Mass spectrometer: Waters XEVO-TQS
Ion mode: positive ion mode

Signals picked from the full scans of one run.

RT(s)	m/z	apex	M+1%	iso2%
5	71.628	1.5e6	-	-
6	101.024	1.6e6	-	-
6	59.459	1.4e6	-	-
7	120.749	1.5e6	-	-
8	156.676	2.0e6	-	-
8	164.681	1.9e6	-	-
8	88.023	1.5e6	-	-
8	103.586	1.5e6	-	-
9	73.805	2.2e6	-	-
9	236.019	1.8e6	-	-
9	105.251	1.6e6	-	-
9	151.937	1.3e6	-	-
10	178.129	2.1e6	-	-
10	198.237	1.9e6	-	-
10	73.613	1.4e6	-	-
11	113.897	2.2e6	-	-
11	111.015	2.0e6	-	-
11	72.012	1.6e6	-	-
11	217.064	1.4e6	-	-
11	100.064	1.3e6	-	-
11	141.114	1.1e6	-	-
12	165.258	1.7e6	-	-
12	158.918	1.6e6	-	-
13	162.248	2.3e6	-	-
13	155.075	1.9e6	-	-
13	88.087	1.9e6	-	-
13	94.684	1.8e6	-	-
13	141.050	1.4e6	-	-
13	134.838	1.3e6	-	-
13	88.344	1.3e6	-	-
14	178.257	2.6e6	-	-
14	95.324	2.2e6	-	-
14	94.812	2.1e6	-	-
14	133.942	2.0e6	-	-
14	136.183	1.9e6	-	-
14	235.891	1.8e6	-	-
14	110.631	1.5e6	-	-
14	90.777	1.4e6	-	-
15	90.713	2.4e6	-	-
15	198.109	1.8e6	-	-
15	175.568	1.6e6	-	-
15	129.843	1.5e6	-	-
15	175.952	1.3e6	-	-
16	74.126	2.0e6	-	-
16	176.016	2.0e6	-	-
16	176.208	2.0e6	-	-
16	120.941	2.0e6	-	-
16	113.769	1.4e6	-	-
16	171.277	1.4e6	-	-
16	116.330	1.3e6	-	-
16	178.193	1.3e6	-	-
17	110.887	2.4e6	-	-
17	159.110	2.1e6	-	-
17	134.006	1.5e6	-	-
17	134.198	1.4e6	-	-
17	200.158	1.2e6	-	-
18	160.647	2.3e6	-	-
18	146.750	2.3e6	-	-
18	148.735	2.1e6	-	-
18	171.341	1.6e6	-	-
18	149.376	1.6e6	-	-
18	133.494	1.6e6	-	-
19	131.060	1.7e6	-	-
19	61.124	1.6e6	-	-
19	71.948	1.6e6	-	-
19	129.971	1.5e6	-	-
19	179.090	1.4e6	-	-
20	148.671	2.0e6	-	-
20	160.839	2.0e6	-	-
20	133.750	1.5e6	-	-
21	116.458	2.1e6	-	-
21	173.903	1.7e6	-	-
21	144.124	1.7e6	-	-
21	97.950	1.5e6	-	-
21	200.222	1.4e6	-	-
21	140.794	1.2e6	-	-
22	94.812	2.7e6	-	-
22	203.040	2.2e6	-	-
22	83.604	2.0e6	-	-
22	88.279	1.8e6	-	-
22	134.070	1.7e6	-	-
22	198.557	1.6e6	-	-
22	105.187	1.5e6	-	-
22	136.632	1.4e6	-	-
22	104.483	1.2e6	-	-
23	161.095	2.2e6	-	-
23	218.665	2.2e6	-	-
23	121.198	2.2e6	-	-
23	87.767	1.9e6	-	-
23	154.627	1.8e6	-	-
23	136.696	1.8e6	-	-
23	176.336	1.5e6	-	-
23	74.318	1.5e6	-	-
23	98.398	1.5e6	-	-
23	71.692	1.1e6	-	-
24	157.060	1.9e6	-	-
24	134.774	1.9e6	-	-
24	174.223	1.8e6	-	-
24	174.031	1.8e6	-	-
24	236.147	1.7e6	-	-
